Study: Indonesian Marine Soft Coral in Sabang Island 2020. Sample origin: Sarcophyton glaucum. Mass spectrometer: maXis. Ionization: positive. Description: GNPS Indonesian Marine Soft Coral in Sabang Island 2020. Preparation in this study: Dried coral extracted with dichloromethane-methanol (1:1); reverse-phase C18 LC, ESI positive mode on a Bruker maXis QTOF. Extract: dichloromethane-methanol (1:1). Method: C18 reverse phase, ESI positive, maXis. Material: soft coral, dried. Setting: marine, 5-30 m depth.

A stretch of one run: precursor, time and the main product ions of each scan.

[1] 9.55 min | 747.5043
184.0518 23
185.0561 2
239.2212 1
313.2628 2
314.2652 1
389.1842 2
491.2584 7
492.2626 2
493.2662 1
497.3046 18
498.3084 5
499.3091 1
744.5873 1
747.5051 100

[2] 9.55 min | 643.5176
262.2383 62
280.2495 23
339.1828 35
355.1783 42
356.1836 15
416.2511 19
500.4792 96
501.4837 38
502.4941 17
518.4894 100
519.4930 31
520.5032 22
640.4474 24
641.4213 64

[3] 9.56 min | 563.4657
95.0523 11
135.0893 8
149.1083 14
159.0929 8
215.1611 18
233.1730 20
282.2643 8
307.2151 23
310.3014 9
313.2626 100
314.2664 21
545.4559 8
561.4036 9
561.4424 12

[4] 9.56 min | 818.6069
104.0757 16
146.9558 30
184.0524 55
613.5576 15
635.5384 31
636.5372 14
747.5066 18
759.5334 100
760.5333 48
761.5422 13
798.5930 17
815.5679 15
816.6025 60
818.6097 83

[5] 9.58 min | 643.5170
262.2382 64
280.2491 26
339.1829 90
340.1866 21
355.1787 28
356.1862 36
500.4781 97
501.4839 39
502.4940 25
518.4908 100
519.4930 39
520.5042 23
641.4227 49
641.4617 32

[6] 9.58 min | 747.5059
86.0623 2
124.9720 2
184.0520 100
185.0551 9
186.0582 2
339.1813 2
428.3690 2
491.2555 4
497.3083 8
498.3116 2
744.5830 6
745.5235 4
745.5787 4
747.5043 51

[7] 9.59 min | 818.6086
86.0617 9
104.0759 10
146.9564 27
184.0520 49
613.5528 18
635.5384 29
636.5414 14
759.5320 100
760.5350 53
761.5374 16
798.5930 16
815.5726 13
816.5999 47
818.6078 84

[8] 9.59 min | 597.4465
121.0731 4
147.0898 4
311.1909 3
323.1883 4
339.1846 10
341.1984 15
342.2003 6
343.2106 10
577.4212 3
579.4422 3
594.4189 19
595.3442 3
595.4314 74
597.4444 100

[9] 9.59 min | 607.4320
149.0729 7
297.1967 9
321.1717 10
322.1828 7
323.1853 9
339.1832 100
340.1854 26
341.1971 7
353.1690 8
353.1944 9
355.1784 11
604.4655 15
605.4676 26
607.4280 65

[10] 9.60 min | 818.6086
104.0760 13
146.9566 36
184.0523 65
613.5568 13
635.5408 29
636.5425 15
759.5330 100
760.5352 53
761.5453 15
798.5936 17
799.5984 11
815.5880 13
816.6026 53
818.6074 91

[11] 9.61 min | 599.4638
133.0749 2
147.0919 1
159.0927 1
274.1298 2
339.1823 2
341.1992 6
342.2025 2
343.2151 6
344.2184 3
579.4431 1
581.4514 2
596.4403 7
597.4451 39
599.4639 100

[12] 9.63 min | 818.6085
86.0624 9
104.0763 11
146.9556 31
184.0521 64
613.5530 17
635.5389 32
636.5453 15
759.5336 100
760.5377 58
761.5377 13
798.5922 17
815.5800 14
816.6015 51
818.6083 81

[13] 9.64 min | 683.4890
151.0508 11
163.0516 15
165.0680 26
177.0686 11
191.0864 7
203.0856 16
273.1698 13
283.1566 14
301.1667 31
302.1722 9
333.1960 100
334.1993 29
351.2787 7
683.4883 9

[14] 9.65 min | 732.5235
184.0513 16
339.1830 15
352.2520 26
383.3564 18
428.3676 15
476.2763 31
608.5022 26
609.5032 13
683.4628 11
729.4844 13
729.5477 12
730.4937 16
730.5934 12
732.5218 100

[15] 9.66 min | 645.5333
262.2382 59
264.2540 77
280.2498 58
356.1862 89
500.4804 77
501.4836 38
502.4950 92
503.4981 44
518.4896 86
519.4943 30
520.5063 100
521.5087 40
643.4442 38
643.4858 30

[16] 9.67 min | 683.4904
151.0508 8
163.0513 11
165.0672 23
177.0679 8
191.0856 6
203.0872 11
205.1044 5
273.1714 11
283.1559 14
301.1675 28
302.1717 8
333.1955 100
334.1995 17
680.4944 6

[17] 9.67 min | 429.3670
137.0698 5
149.0709 14
163.0884 19
165.0673 100
166.0704 12
173.1100 4
175.0893 5
177.0681 19
191.0854 18
201.1076 4
205.1028 14
219.1183 7
233.1366 6
429.3687 16

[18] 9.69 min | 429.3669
95.0526 5
137.0697 5
149.0710 12
163.0883 18
165.0674 100
166.0712 12
175.0901 8
177.0688 22
179.0825 5
191.0866 17
205.1025 11
219.1196 11
247.1547 5
429.3658 14

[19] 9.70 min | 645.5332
262.2376 33
264.2546 82
280.2499 47
356.1873 68
500.4800 49
501.4829 18
502.4949 94
503.4983 34
518.4905 52
519.4934 19
520.5055 100
521.5096 42
643.4552 22
643.4892 26

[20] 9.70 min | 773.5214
184.0520 100
262.2398 7
284.9937 4
299.0463 9
355.0622 11
359.0196 6
497.3063 15
500.4800 5
517.2763 9
518.4911 10
770.6017 6
771.5765 7
771.6213 7
773.5218 87

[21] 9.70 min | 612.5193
84.9942 11
177.1406 9
195.1535 12
239.2200 7
297.1942 21
323.1859 8
325.1991 7
343.2149 14
355.1777 16
371.1743 10
609.4138 51
609.6722 10
610.4193 32
612.5201 100

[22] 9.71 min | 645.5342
262.2383 27
264.2536 77
265.2558 15
280.2495 34
349.2646 12
500.4797 42
501.4834 18
502.4956 96
503.4980 31
518.4901 40
519.4920 16
520.5059 100
521.5076 34
643.4868 26

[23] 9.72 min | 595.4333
337.1682 1
339.1833 8
340.1862 2
341.1978 4
343.1762 1
343.2162 2
551.4089 1
565.4169 1
579.4315 1
592.4461 1
592.6743 1
593.4185 7
593.6803 1
595.4327 100

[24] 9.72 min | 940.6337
104.0765 8
132.0746 3
314.0882 9
341.2052 2
544.3621 61
545.3643 21
546.3647 4
562.3706 23
563.3737 7
595.4381 2
665.2136 2
937.6201 2
938.6685 2
940.6335 100

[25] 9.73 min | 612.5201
84.9947 15
177.1404 5
195.1545 7
239.2193 8
297.1937 23
325.2027 7
353.1636 6
355.1808 13
357.1952 5
359.2170 8
609.4284 22
609.6778 6
610.4197 18
612.5180 100

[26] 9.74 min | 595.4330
283.1548 1
325.2022 1
337.1671 3
339.1829 21
340.1847 5
341.1981 3
343.1780 1
343.2152 3
551.4086 1
577.4169 1
592.6741 2
593.4162 9
593.4979 1
595.4327 100

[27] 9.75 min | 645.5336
262.2383 20
264.2536 82
265.2564 18
280.2502 33
500.4792 32
501.4819 13
502.4958 95
503.4986 40
518.4901 34
520.5057 100
521.5087 39
642.4756 12
643.4530 17
643.4908 22

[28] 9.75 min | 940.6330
104.0765 7
132.0745 4
314.0903 9
341.1995 4
544.3624 72
545.3654 23
546.3710 4
562.3726 25
563.3775 10
564.3850 3
937.5831 3
937.6431 3
938.7349 2
940.6327 100

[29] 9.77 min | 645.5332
262.2386 15
264.2545 81
265.2566 13
280.2494 33
500.4798 25
501.4856 9
502.4945 85
503.4999 37
518.4889 23
519.4918 9
520.5062 100
521.5097 39
642.4745 11
643.4823 21

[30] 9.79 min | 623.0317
331.9446 4
339.1843 6
351.9496 4
393.9650 9
413.9704 7
415.9660 4
455.9814 8
475.9897 8
477.9843 16
540.0039 45
558.0142 13
620.4577 7
621.4498 100
623.0310 59

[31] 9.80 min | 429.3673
137.0700 8
149.0716 15
159.0928 4
163.0885 19
165.0676 100
166.0706 13
173.1122 4
175.0902 4
177.0694 16
191.0862 20
205.1034 12
219.1204 8
233.1373 4
429.3651 16

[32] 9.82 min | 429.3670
135.0533 4
137.0685 5
149.0708 14
163.0883 18
165.0678 100
166.0713 11
175.0898 6
177.0691 18
191.0857 16
201.1076 4
205.1027 16
219.1196 7
233.1371 4
429.3669 13

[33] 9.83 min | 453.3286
123.0127 1
187.0150 100
188.0182 14
189.0201 2
193.0650 2
205.0281 5
223.0751 2
249.1309 1
265.0875 1
267.1030 1
335.1756 1
451.2186 2
451.2925 1
453.3293 15

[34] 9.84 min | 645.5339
262.2397 8
264.2544 73
265.2575 17
280.2504 31
349.2638 6
500.4780 18
501.4842 6
502.4959 92
503.4981 36
518.4902 17
520.5059 100
521.5092 38
522.5156 6
643.4910 27

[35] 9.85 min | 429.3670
137.0695 6
149.0712 13
163.0880 19
165.0675 100
166.0713 12
175.0899 6
177.0686 17
177.1053 4
191.0853 18
201.1076 4
205.1026 17
219.1200 10
233.1360 4
429.3663 13

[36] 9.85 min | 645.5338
262.2374 9
264.2542 80
265.2585 15
280.2502 32
343.2167 6
500.4786 15
501.4846 6
502.4953 96
503.4986 37
518.4905 18
520.5053 100
521.5093 30
522.5133 6
643.4899 20

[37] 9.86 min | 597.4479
119.0574 3
338.1735 3
339.1831 9
341.1980 20
342.2023 5
343.2140 7
345.2299 3
497.3882 4
553.4589 3
594.4211 3
594.5531 3
595.4328 32
595.5087 4
597.4460 100

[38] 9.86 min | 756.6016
184.0512 6
259.2279 16
276.2550 100
277.2581 20
294.2675 10
300.2776 20
396.3406 17
558.5227 32
559.5278 12
560.5372 9
576.5353 17
577.5391 10
738.5890 9
739.5942 5

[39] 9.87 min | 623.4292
331.9434 11
339.1806 6
393.9630 17
413.9722 14
415.9654 12
455.9821 17
475.9906 18
477.9836 39
540.0033 100
541.0045 13
558.0170 35
620.4556 11
621.4475 17
623.4299 46

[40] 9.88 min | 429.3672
109.0710 4
137.0685 4
149.0712 13
163.0881 19
165.0678 100
166.0705 10
175.0909 7
177.0688 22
177.1056 4
191.0857 18
205.1025 16
219.1203 9
233.1375 4
429.3667 13

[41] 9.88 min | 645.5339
262.2386 9
264.2544 80
265.2565 14
280.2501 35
339.1825 16
500.4787 13
502.4948 97
503.5005 39
504.4996 8
518.4890 18
520.5065 100
521.5099 35
643.4477 11
643.4891 18

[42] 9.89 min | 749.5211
184.0519 25
185.0522 2
325.2021 3
383.3606 2
493.2742 6
494.2743 4
497.3049 18
498.3058 5
581.4521 6
582.4487 2
746.5950 4
747.5179 3
747.5997 4
749.5193 100

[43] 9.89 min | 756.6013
184.0534 18
259.2250 22
276.2551 100
277.2572 21
294.2659 16
300.2781 27
535.4364 11
558.5234 29
560.5356 12
576.5352 25
689.5021 11
753.5425 22
754.5502 15
754.6227 12

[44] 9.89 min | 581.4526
107.0541 7
147.0909 5
157.0766 5
159.0937 6
211.1319 6
267.1971 10
284.2238 6
285.2079 4
323.1875 5
325.2025 87
326.2079 20
578.5818 5
579.4368 23
581.4523 100

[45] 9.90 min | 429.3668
137.0706 6
149.0708 11
163.0885 19
165.0676 100
166.0707 8
175.0911 5
177.0684 20
187.0905 3
191.0862 16
201.1057 5
205.1031 13
219.1201 7
233.1370 6
429.3673 12

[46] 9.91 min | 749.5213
147.0937 1
184.0522 15
185.0546 1
313.2628 2
383.3612 1
493.2736 6
494.2763 1
497.3045 15
498.3096 4
746.6045 3
747.5053 1
747.5424 1
747.5928 2
749.5204 100

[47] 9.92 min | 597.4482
147.0913 2
159.0953 2
325.2034 3
339.1829 12
341.1984 15
342.1984 3
343.2145 35
344.2178 4
553.4566 24
554.4572 8
555.4731 5
594.4617 3
595.4332 51
597.4476 100

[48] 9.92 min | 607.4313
121.0710 5
323.1483 5
327.2211 5
328.2255 6
339.1805 12
340.1861 7
353.2000 6
355.1789 7
355.2141 16
503.3687 21
504.3686 11
604.4606 9
605.4625 18
607.4310 100

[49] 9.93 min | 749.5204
184.0522 4
239.2209 1
313.2628 2
314.2654 1
475.3223 1
493.2744 7
494.2767 2
497.3051 17
498.3100 4
499.3107 1
746.5944 1
749.5203 100

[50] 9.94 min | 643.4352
262.2371 6
264.2540 52
265.2556 11
280.2504 22
339.1830 100
340.1862 23
500.4821 8
502.4954 68
503.4983 19
518.4899 11
520.5062 76
521.5085 15
640.4648 14
641.4741 34

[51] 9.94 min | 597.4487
339.1823 25
341.1997 30
342.2043 6
343.2157 18
344.2175 5
360.2451 8
553.4578 30
554.4591 14
555.4723 23
556.4760 5
579.4377 5
594.4531 6
595.4339 70
597.4483 100

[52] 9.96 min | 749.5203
184.0516 8
185.0546 1
239.2203 1
313.2626 2
493.2740 7
494.2762 3
497.3052 19
498.3100 5
499.3143 1
746.5516 1
746.5980 1
747.5384 1
747.6083 1
749.5199 100

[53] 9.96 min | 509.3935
81.0337 2
93.0366 2
95.0529 2
113.0262 1
123.0126 2
147.0897 1
153.0679 2
173.1086 1
181.0623 1
251.1878 1
256.2525 2
283.2517 2
507.2867 3
509.3917 100

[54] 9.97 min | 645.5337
262.2373 14
264.2543 82
265.2569 18
280.2504 36
339.1828 13
500.4802 14
502.4952 99
503.4981 40
518.4898 12
520.5062 100
521.5084 43
582.4579 11
642.4785 67
643.4838 35

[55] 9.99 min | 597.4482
323.1876 4
339.1826 8
340.1859 3
341.1986 22
342.2039 5
343.2151 7
360.2411 2
473.3930 3
553.4575 3
579.4426 7
580.4412 3
594.4584 2
595.4326 84
597.4476 100

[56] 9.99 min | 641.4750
262.2379 3
264.2540 11
280.2501 7
383.2139 3
385.2264 3
500.4781 4
502.4965 15
520.5057 15
579.4363 3
581.4517 14
582.4578 5
583.4628 3
639.4600 15
641.4753 100

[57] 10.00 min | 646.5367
262.2376 10
264.2540 75
265.2558 16
280.2494 32
281.2512 9
500.4807 9
502.4952 100
503.4971 40
520.5056 98
521.5106 33
535.3199 18
583.4632 8
643.4842 40
644.4878 16

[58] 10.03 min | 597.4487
323.1868 2
339.1824 6
341.1982 12
342.2016 3
343.2138 11
555.4713 8
556.4748 3
579.4333 3
581.4522 3
594.4531 3
594.5446 3
595.3214 2
595.4327 100
597.4458 51

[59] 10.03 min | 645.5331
264.2540 77
265.2574 26
280.2510 31
500.4824 10
502.4941 92
503.4992 42
518.4899 12
520.5055 100
521.5104 45
522.5127 12
535.3210 20
583.4679 9
642.4799 38
643.4876 62

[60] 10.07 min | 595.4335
308.1973 1
310.2157 1
337.1673 2
339.1823 2
341.2003 2
343.2147 1
592.6724 1
593.4230 2
595.4333 100

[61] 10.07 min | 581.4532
107.0548 13
133.0747 7
145.0762 6
159.0929 9
173.1098 5
199.1283 5
211.1305 5
267.1961 12
284.2227 7
325.2032 100
326.2066 20
327.2166 5
579.4387 13
581.4528 73

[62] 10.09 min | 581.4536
107.0547 17
133.0734 5
145.0751 4
147.0911 6
159.0927 7
173.1100 5
211.1299 4
267.1964 6
325.2030 100
326.2070 23
327.2116 4
578.4468 5
579.4394 11
581.4529 63

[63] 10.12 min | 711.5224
151.0500 6
163.0517 9
165.0680 18
177.0691 10
191.0863 6
203.0869 12
205.1032 5
273.1705 10
283.1541 8
301.1676 25
302.1712 7
333.1957 100
334.1984 20
379.3159 3

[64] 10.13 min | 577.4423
95.0534 2
107.0544 4
119.0557 2
147.0927 2
186.1265 4
237.1311 2
295.1756 12
323.1861 5
325.2033 34
535.3950 3
574.4546 3
575.4077 18
575.4603 7
577.4417 100

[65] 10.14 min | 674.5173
197.0620 3
352.2515 10
360.3137 5
388.1945 4
415.2370 6
416.2538 51
417.2561 14
418.2564 3
610.5175 56
611.5197 21
612.5234 4
671.4891 21
672.4883 18
674.5157 100

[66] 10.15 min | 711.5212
151.0505 8
163.0518 12
165.0678 23
177.0687 10
191.0847 5
203.0868 11
205.1028 5
273.1714 10
283.1552 13
301.1671 29
302.1707 6
333.1952 100
334.1990 20
379.3120 4

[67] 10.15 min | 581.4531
107.0545 5
133.0739 4
145.0753 3
159.0926 5
186.1263 4
267.1959 5
323.1876 4
325.2035 76
326.2054 17
327.2178 19
328.2194 3
578.4437 6
579.4372 100
581.4510 77

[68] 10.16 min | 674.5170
218.1344 2
331.2531 2
352.2516 21
353.2561 7
388.1956 1
416.2534 100
417.2563 25
418.2534 6
608.4988 2
610.5146 5
611.5197 3
671.4868 6
672.4967 11
674.5179 11

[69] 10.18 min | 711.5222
151.0505 7
163.0515 9
165.0676 17
177.0691 10
191.0849 5
203.0868 11
205.1017 7
273.1717 9
283.1570 10
301.1675 25
302.1701 6
333.1958 100
334.1982 19
379.3128 6

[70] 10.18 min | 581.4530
107.0542 4
119.0564 2
159.0932 4
267.1947 2
307.1919 3
323.1867 5
325.2031 51
326.2068 15
327.2189 19
328.2209 5
578.4299 3
578.4882 2
579.4374 92
581.4519 100

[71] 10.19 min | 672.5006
218.1329 3
331.2546 2
352.2510 24
353.2559 7
416.2531 100
417.2560 29
418.2547 6
608.5033 5
610.5142 4
611.4599 2
669.4730 4
669.5331 5
670.5080 3
672.4998 24

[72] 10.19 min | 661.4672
179.0483 3
207.0460 8
225.0585 29
226.0613 4
377.1835 4
489.3134 10
490.3192 2
549.3376 8
550.3431 2
601.4452 15
602.4468 7
658.5039 15
659.5048 12
661.4659 100

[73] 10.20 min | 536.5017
94.0327 3
119.0564 1
245.2106 2
250.2373 8
251.2408 2
256.2491 4
262.2380 100
263.2413 21
264.2449 2
280.2501 19
281.2535 4
500.4792 1
518.4890 3
519.4939 1

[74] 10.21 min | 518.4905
94.0319 3
95.0529 1
119.0556 2
121.0716 1
133.0734 1
250.2376 7
251.2426 2
256.2499 4
262.2379 100
263.2415 22
264.2436 2
280.2500 17
281.2529 3
518.4849 2

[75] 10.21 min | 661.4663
207.0457 6
225.0580 34
226.0610 5
489.3141 9
490.3219 3
546.3755 4
549.3378 7
550.3422 4
570.4225 3
601.4427 18
602.4460 9
658.5059 27
659.5063 19
661.4657 100

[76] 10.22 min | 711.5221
151.0512 7
163.0515 10
165.0678 16
177.0686 9
191.0856 7
203.0872 13
205.1032 5
273.1701 9
283.1556 10
301.1678 27
302.1714 6
333.1956 100
334.1988 22
379.3116 6

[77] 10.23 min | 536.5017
94.0324 4
95.0523 1
119.0567 2
133.0744 1
245.2100 2
250.2373 8
251.2406 2
256.2484 4
262.2383 100
263.2415 21
264.2458 2
280.2499 17
281.2534 3
518.4907 2

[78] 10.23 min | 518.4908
94.0325 3
119.0577 2
135.0872 1
245.2109 2
250.2357 6
251.2422 1
256.2497 4
262.2381 100
263.2418 24
264.2425 1
280.2498 17
281.2518 4
500.4775 2
518.4920 2

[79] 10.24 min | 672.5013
150.0649 2
218.1336 5
284.1861 1
352.2519 32
353.2556 8
354.2610 2
416.2529 100
417.2570 24
418.2539 7
608.5011 12
609.5051 6
610.5098 1
669.5118 2
672.5002 49

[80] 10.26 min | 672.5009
150.0648 3
218.1341 6
352.2526 41
353.2544 10
354.2653 4
416.2534 68
417.2560 20
418.2553 5
608.5021 29
609.5050 13
610.5115 3
669.5183 2
670.5050 2
672.5003 100

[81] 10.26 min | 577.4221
133.0722 1
147.0923 1
196.0732 4
321.1719 9
322.1750 2
323.1838 2
325.2017 1
327.2224 1
339.1829 3
340.1957 1
574.4607 1
575.4171 2
575.4655 2
577.4216 100

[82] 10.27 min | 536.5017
94.0315 2
119.0577 2
121.0717 2
245.2093 2
250.2370 9
256.2479 6
262.2379 100
263.2399 22
280.2496 15
281.2529 5
282.2664 5
518.4866 2
533.4471 6
534.4471 3

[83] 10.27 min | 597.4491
133.0753 5
281.1759 4
309.2072 65
310.2097 16
339.1835 14
341.1992 22
342.2040 7
343.2144 14
579.4357 21
580.4385 6
594.4431 6
594.5557 6
595.4397 83
597.4483 100

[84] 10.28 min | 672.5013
150.0635 4
218.1340 9
352.2518 52
353.2557 14
354.2684 5
416.2527 81
417.2557 20
418.2516 5
608.5012 33
609.5042 14
669.4720 4
669.5441 4
670.5102 4
672.5006 100

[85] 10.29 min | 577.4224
121.0706 3
133.0749 4
145.0746 4
158.0932 3
196.0740 61
197.0774 6
321.1731 11
323.1860 13
325.2052 10
327.2180 4
574.4521 6
574.4882 4
575.4184 10
577.4238 100

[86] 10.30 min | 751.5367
184.0510 1
185.0203 1
311.2509 1
313.2625 2
475.3226 1
495.2922 5
496.2939 2
497.3049 16
498.3064 5
499.2995 1
581.4550 1
748.5417 1
749.5530 3
751.5356 100

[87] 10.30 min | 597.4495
107.0564 9
121.0725 10
149.0684 9
161.1088 11
309.2078 22
325.1978 8
339.1834 24
341.1961 18
343.2128 15
531.4358 11
537.4216 13
594.5535 12
595.4419 86
597.4501 100

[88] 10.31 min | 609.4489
107.0568 1
133.0732 1
145.0753 1
264.2513 1
341.1999 3
353.1994 19
354.2043 3
355.2133 4
356.2139 1
357.2218 1
607.3168 1
607.4658 4
607.5291 1
609.4483 100

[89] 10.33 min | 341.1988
95.0537 8
159.0928 5
209.0629 7
210.0635 5
279.1390 6
297.3210 6
323.1865 7
339.1282 5
339.1802 11
341.1983 100

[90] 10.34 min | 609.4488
353.1996 21
354.2036 5
355.2129 2
607.4550 1
609.4485 100

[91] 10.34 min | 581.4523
109.0698 2
323.1863 6
325.2025 8
326.2052 2
327.1865 2
327.2181 10
329.2335 2
578.4318 2
578.5822 2
578.6677 2
579.3041 2
579.3461 2
579.4371 31
581.4522 100
